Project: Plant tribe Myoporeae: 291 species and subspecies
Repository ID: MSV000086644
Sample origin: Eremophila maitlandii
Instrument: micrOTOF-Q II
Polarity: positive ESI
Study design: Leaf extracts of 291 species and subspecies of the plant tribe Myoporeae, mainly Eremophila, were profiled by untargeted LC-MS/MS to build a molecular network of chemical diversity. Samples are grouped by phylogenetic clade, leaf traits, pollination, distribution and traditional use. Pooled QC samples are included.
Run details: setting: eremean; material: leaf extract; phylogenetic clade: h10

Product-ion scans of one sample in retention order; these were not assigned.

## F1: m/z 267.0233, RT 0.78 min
strong (>30%): 98.975
medium (5-30%): 161.009 221.030 158.995 124.989 131.003 179.022 116.990 143.001 177.003
weak (<5%): 177.058 122.074 239.063 160.001 155.000 161.066 129.997 219.973 181.038 172.000 206.998 86.057

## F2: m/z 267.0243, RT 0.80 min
strong (>30%): 98.975
medium (5-30%): 161.010 221.035 158.998 239.044 131.003 124.990 179.029 169.006 116.983 142.995 104.107 178.017
weak (<5%): 149.023 81.044 128.984 129.994 155.007 71.950 112.995 110.973 129.045

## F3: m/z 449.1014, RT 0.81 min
strong (>30%): 267.039 403.115
medium (5-30%): 221.036 404.112 239.040 285.047 266.064 268.044 269.033 404.164 159.000 161.011 223.024 294.084
weak (<5%): 405.125 134.026 205.047 180.960

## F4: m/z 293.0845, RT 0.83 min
strong (>30%): 202.059
medium (5-30%): 193.056 171.043 184.050 111.021 156.038 147.031 141.030 203.064 134.023 129.031 162.034 98.975 132.024 138.028 125.015 120.021 148.037 150.036
weak (<5%): 165.038 154.038 161.023

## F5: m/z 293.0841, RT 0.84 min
strong (>30%): 202.060
medium (5-30%): 171.041 156.036 193.055 184.049 141.031 129.029 111.019 163.042 125.015 147.031 98.973 120.026 138.025
weak (<5%): 162.036 134.024 99.037 110.014 203.020 154.046 165.039 239.037

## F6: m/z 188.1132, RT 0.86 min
strong (>30%): 142.123 84.081 124.110
medium (5-30%): 143.133 170.118 110.095 96.081 67.063 125.115 82.065
weak (<5%): 85.086 97.030 85.026 83.020 171.114 128.073 142.085

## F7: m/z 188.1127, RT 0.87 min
strong (>30%): 142.121 84.080 124.112
medium (5-30%): 170.119 96.081 125.116 143.127 110.094
weak (<5%): 85.083 67.054 84.043 82.064 114.051 127.013 94.064 71.061 107.058 114.086 128.074 169.144 81.069 97.029

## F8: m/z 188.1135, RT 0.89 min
strong (>30%): 142.123 84.080 124.112
medium (5-30%): 170.118 143.124 125.114
weak (<5%): 96.079 114.093 110.098 85.084 67.055 118.064 70.068 84.044

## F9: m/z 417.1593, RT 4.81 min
strong (>30%): 149.096
medium (5-30%): 141.018 150.098 93.066 121.103 241.142 223.129 242.143
weak (<5%): 94.073 85.028 159.025

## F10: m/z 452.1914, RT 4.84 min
strong (>30%): 149.095 241.143
medium (5-30%): 150.103 376.130 242.147 81.069 125.104 390.271
weak (<5%): 325.130 391.206

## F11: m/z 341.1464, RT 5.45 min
strong (>30%): 111.044 139.037 167.105
medium (5-30%): 149.098 121.102 83.049 95.085 168.110 125.059 81.068 121.035 157.046 67.054 93.031 95.047 112.047 181.062 168.137 111.111 123.116 79.056

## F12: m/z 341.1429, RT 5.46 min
strong (>30%): 111.045 139.037 167.106 121.099 149.094
medium (5-30%): 125.060 83.050 93.071 95.050 67.053 81.069 157.051 140.039 95.084 168.104 123.116 79.055 112.045 93.032 95.107 150.107 65.036

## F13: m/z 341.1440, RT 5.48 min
strong (>30%): 111.043 139.039 121.101 149.096 167.106
medium (5-30%): 81.070 83.049 95.086 93.071 125.061 95.047 67.055 93.031 121.025 157.052 168.113 140.046 79.052 122.105 112.057 139.109
weak (<5%): 123.118

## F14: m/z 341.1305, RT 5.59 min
strong (>30%): 111.044 139.039 121.100 167.105
medium (5-30%): 149.095 83.049 95.084 93.072 125.063 95.049 157.049 67.056 81.069 139.116 140.040 93.035 123.116
weak (<5%): 121.031 150.100 126.063 112.048 96.088

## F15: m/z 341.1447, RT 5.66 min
strong (>30%): 111.044 139.039 167.106 121.101 149.095
medium (5-30%): 125.061 83.048 67.054 95.085 121.026 157.049 93.070 112.047 93.034 95.051 81.070 139.114 140.042
weak (<5%): 65.040 150.098 79.053 123.116

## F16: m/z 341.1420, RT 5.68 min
strong (>30%): 111.043 139.039 167.108 121.100
medium (5-30%): 149.097 83.048 67.054 125.060 81.070 93.033 95.085 93.069 157.048 140.042 112.047 65.038 79.054 121.028 139.112
weak (<5%): 95.050 168.108 122.103

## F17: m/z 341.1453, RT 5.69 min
strong (>30%): 139.039 111.044 167.107 121.102
medium (5-30%): 149.096 125.058 83.048 81.069 67.054 95.085 93.068 139.111 157.052 93.034 140.042 79.054 121.028 95.051 150.100
weak (<5%): 122.107 112.046 168.109

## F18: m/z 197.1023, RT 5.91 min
strong (>30%): 133.101 107.085 105.070 91.054 161.094
medium (5-30%): 93.070 179.107 134.107 109.099 79.054 81.069 109.067 137.069 67.059 119.085 135.121 92.057 95.053 108.092 146.070 137.097 128.063

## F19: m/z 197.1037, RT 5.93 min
strong (>30%): 133.100 105.069 107.084 91.054 179.102
medium (5-30%): 135.115 81.069 119.088 93.073 161.099 79.054 121.063 94.074 123.115 109.065 131.085 77.038 67.052 95.051 108.089 137.091 119.054

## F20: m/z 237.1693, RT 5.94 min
strong (>30%): 151.112
medium (5-30%): 105.069 107.086 109.104 152.111 91.053 93.073 79.051 95.083 81.070 108.086 117.058 71.042 121.099 220.986 133.103 119.087 121.063 159.107 157.105 145.133 145.100

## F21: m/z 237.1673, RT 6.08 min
strong (>30%): 151.112 107.085
medium (5-30%): 93.071 105.068 159.116 95.085 152.115 79.053 109.100 133.104 91.052 135.079 135.115 121.067 94.070 177.157 81.069 109.067 191.097 123.085 131.083 139.114

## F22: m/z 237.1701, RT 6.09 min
strong (>30%): 151.112 107.084 93.071
medium (5-30%): 109.103 105.070 79.053 133.099 121.097 123.119 152.112 95.086 149.091 81.072 91.055 83.056 108.086 71.048 135.118 119.089 159.108 177.101 69.034

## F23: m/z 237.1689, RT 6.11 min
strong (>30%): 151.110
medium (5-30%): 152.115 133.101 93.070 105.070 81.070 107.088 109.100 108.090 125.110 109.064 134.114 95.085 119.085 79.053 91.060 123.078 131.083 67.054 145.104 69.068 123.121

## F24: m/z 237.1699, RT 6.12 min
strong (>30%): 151.110 107.085
medium (5-30%): 133.103 93.070 105.071 79.053 109.102 119.083 81.067 159.118 123.115 121.103 152.123 69.069 131.081 97.068 95.086 106.077 96.086 135.114 91.055
weak (<5%): 107.047

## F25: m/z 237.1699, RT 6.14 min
strong (>30%): 151.112 107.085
medium (5-30%): 93.070 123.115 109.103 81.070 133.101 152.117 121.100 119.084 97.059 67.055
weak (<5%): 105.071 71.047 159.115 106.073 109.062 135.118 147.124 151.063 125.104 131.092

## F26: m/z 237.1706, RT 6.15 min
strong (>30%): 151.112
medium (5-30%): 107.085 93.072 105.070 109.098 152.115 133.100 71.047 159.122 91.053 147.117 131.084 121.098 81.073 119.084 69.072 145.100 135.113 67.053 130.071 171.080
weak (<5%): 95.090

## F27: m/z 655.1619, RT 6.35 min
strong (>30%): 347.074
medium (5-30%): 348.078 129.051
weak (<5%): 97.036 75.046 457.710

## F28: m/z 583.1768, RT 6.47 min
strong (>30%): 207.065
medium (5-30%): 369.132 208.066 197.088 370.123
weak (<5%): 351.119 179.073 226.103 175.037 166.060 147.045

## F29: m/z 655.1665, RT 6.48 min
strong (>30%): 347.075
medium (5-30%): 348.078 129.053 85.027
weak (<5%): 71.048 349.106 147.068 509.130

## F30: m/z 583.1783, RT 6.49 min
strong (>30%): 207.065
medium (5-30%): 369.114 208.071
weak (<5%): 351.099 179.076 370.123 197.079 177.046 540.656 365.204 314.228 368.114 175.042

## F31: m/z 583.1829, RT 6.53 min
strong (>30%): 207.065
medium (5-30%): 369.116 208.070 351.106 179.072
weak (<5%): 370.118 371.140 197.085 198.061

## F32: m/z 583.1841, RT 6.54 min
strong (>30%): 207.065
medium (5-30%): 208.069 369.122
weak (<5%): 179.071 197.079 351.109 370.124 209.073 175.047 225.073

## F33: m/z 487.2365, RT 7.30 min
strong (>30%): 149.095
medium (5-30%): 311.160 167.108 141.092 153.086 109.099

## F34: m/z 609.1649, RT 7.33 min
strong (>30%): 301.070
medium (5-30%): 302.071 85.030 129.057 147.064 301.170 463.126 303.086 71.049 145.046 410.991
weak (<5%): 207.066

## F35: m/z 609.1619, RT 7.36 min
strong (>30%): 301.071
medium (5-30%): 302.077 85.028 129.055 145.045
weak (<5%): 463.129 147.073 566.309

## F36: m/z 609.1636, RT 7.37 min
strong (>30%): 301.071
medium (5-30%): 302.072 85.028 129.056
weak (<5%): 147.065 302.160 71.050 303.073 145.046

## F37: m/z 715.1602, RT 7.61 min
strong (>30%): 347.073 207.068
medium (5-30%): 348.072 208.071 385.120 349.076 367.171 557.440 542.669
weak (<5%): 369.114

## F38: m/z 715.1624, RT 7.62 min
strong (>30%): 347.078 207.064
medium (5-30%): 348.082 208.071 369.126
weak (<5%): 612.984 351.103 348.151 385.124 177.053 136.100 331.214 369.176

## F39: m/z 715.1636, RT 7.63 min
strong (>30%): 347.075 207.064
medium (5-30%): 348.086 351.112 208.071 369.115
weak (<5%): 209.070 349.087 371.865 349.132 427.088

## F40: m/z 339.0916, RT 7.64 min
strong (>30%): 177.055 83.049 145.028
medium (5-30%): 97.025 178.052 183.065 107.084 149.093 161.057 192.074 279.078 95.048 311.163 123.044 117.032 121.063

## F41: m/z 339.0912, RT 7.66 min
strong (>30%): 177.055 145.029
medium (5-30%): 83.050 178.055 97.029 149.065 183.067 69.033 161.063 146.032 149.095
weak (<5%): 81.032 117.029 107.050 109.020 175.076 110.031 121.102 133.086 137.060 207.065 153.080

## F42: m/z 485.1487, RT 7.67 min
strong (>30%): 177.055 85.029 71.049
medium (5-30%): 129.051 339.108 178.055 195.064 147.068 179.060 287.092 145.032
weak (<5%): 130.057 129.098

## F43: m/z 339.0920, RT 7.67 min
strong (>30%): 177.055 145.028
medium (5-30%): 83.048 178.055 97.029
weak (<5%): 93.064 161.057 183.067 189.061 69.031 147.036 125.085

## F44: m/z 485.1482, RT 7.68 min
strong (>30%): 177.055 85.027
medium (5-30%): 129.055 71.048 178.057 147.063 339.111 340.124 145.029
weak (<5%): 219.174 195.061 99.043 86.035 59.069 207.065 231.061 176.968 179.068 204.066 259.091 83.050 305.065

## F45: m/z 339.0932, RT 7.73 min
strong (>30%): 177.053 145.029
medium (5-30%): 178.056 133.062 83.047 69.032 161.057 225.073 97.027 207.065 135.116
weak (<5%): 189.049 183.067 179.081 149.066 163.088 117.030 85.049 127.032 171.043

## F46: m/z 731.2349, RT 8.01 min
strong (>30%): 427.098 713.240 207.067 695.231 445.115
medium (5-30%): 409.092 714.252 659.217 678.237 428.107 677.199 605.207 696.238 575.188 660.225 446.119 410.105 369.122 647.254 715.244 355.073 665.218

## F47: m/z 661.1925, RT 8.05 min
strong (>30%): 333.057 149.095
medium (5-30%): 643.196 334.072 311.146 167.103 311.201 483.680 293.172 150.107 329.177 168.120 644.240 127.017 643.125 259.261 227.131 369.095

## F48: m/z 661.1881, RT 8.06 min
strong (>30%): 333.060 149.097 334.060
medium (5-30%): 167.107 293.135 643.220 311.153 329.155 312.141 121.098 93.069 150.094 294.157 110.088 335.076

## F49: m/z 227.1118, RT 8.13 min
strong (>30%): 83.048
medium (5-30%): 125.060 81.069 97.061 84.051 101.062 69.068 174.067 79.056 95.070 93.065 107.056 118.942

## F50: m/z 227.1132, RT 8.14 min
strong (>30%): 83.049
medium (5-30%): 125.059 81.067 97.064 84.053 79.054 147.075 95.013 126.063 107.084 143.977
weak (<5%): 130.081

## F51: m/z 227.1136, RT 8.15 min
strong (>30%): 83.049
medium (5-30%): 79.055 81.069 105.087 127.075 125.056 97.064 84.052

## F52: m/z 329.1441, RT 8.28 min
strong (>30%): 149.096 121.101
medium (5-30%): 81.069 93.070 127.041 167.108 150.100 93.033 111.043 122.104 81.038 97.033 69.033 119.082
weak (<5%): 79.055 173.123 191.150 69.070

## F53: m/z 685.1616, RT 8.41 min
strong (>30%): 207.064
medium (5-30%): 369.116 208.067 351.098 370.116 175.037 315.082 311.149

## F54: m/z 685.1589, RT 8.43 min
strong (>30%): 207.066
medium (5-30%): 317.063 369.112 208.072 175.033 318.070 149.093 315.094
weak (<5%): 370.117 316.148 351.104 225.068 307.255

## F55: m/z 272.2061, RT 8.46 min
strong (>30%): 159.117 201.162 85.064 219.180 161.132
medium (5-30%): 160.118 125.094 177.162 105.071 220.176 175.147 95.083 135.118 119.083 93.066 121.100 81.072 133.103 149.139 177.125 71.045 86.071

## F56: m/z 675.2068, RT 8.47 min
strong (>30%): 347.076
medium (5-30%): 348.080 657.216 149.096 167.105
weak (<5%): 311.148 658.215 659.228 349.078 293.143

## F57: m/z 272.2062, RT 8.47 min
strong (>30%): 159.117 85.065 201.164 219.174 161.134
medium (5-30%): 105.068 177.162 121.101 175.145 125.098 220.180 119.088 135.115 202.168 95.088 160.124 83.085 177.127 145.099 107.087 93.070 109.099

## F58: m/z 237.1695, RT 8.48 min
strong (>30%): 159.116 161.131 119.086 95.085 85.065 105.070 121.101 93.068 107.085 145.102 135.119 149.132 133.100 71.048
medium (5-30%): 81.070 175.146 160.118 69.070 91.054 125.096 201.168 117.070

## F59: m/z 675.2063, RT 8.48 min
strong (>30%): 347.076
medium (5-30%): 348.078 657.221 149.096 658.220
weak (<5%): 349.081 311.145 167.105 81.070 675.213 293.137

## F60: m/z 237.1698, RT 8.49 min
strong (>30%): 159.117 119.084 105.069 85.065 93.070 161.133 107.085 95.085 121.102 149.133
medium (5-30%): 81.069 135.115 133.100 145.101 71.049 175.148 109.100 177.163 201.166 131.085 111.079 91.053

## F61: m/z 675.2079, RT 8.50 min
strong (>30%): 347.076
medium (5-30%): 348.075 657.217 149.096 658.217
weak (<5%): 167.108 293.138 311.145

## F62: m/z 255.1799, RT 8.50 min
strong (>30%): 159.116 161.132 85.064 119.085 105.070
medium (5-30%): 95.086 107.083 201.162 135.114 121.098 219.174 133.101 93.072 81.069 175.151 162.130 177.163 160.119 145.100 149.134 71.048 109.100

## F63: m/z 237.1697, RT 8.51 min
strong (>30%): 159.117 161.132 107.086 85.064 119.086 105.069 121.101 93.071 95.085 135.116 133.101 145.101
medium (5-30%): 81.070 149.134 109.102 71.049 91.053 201.166 177.165 131.087 175.150 163.145
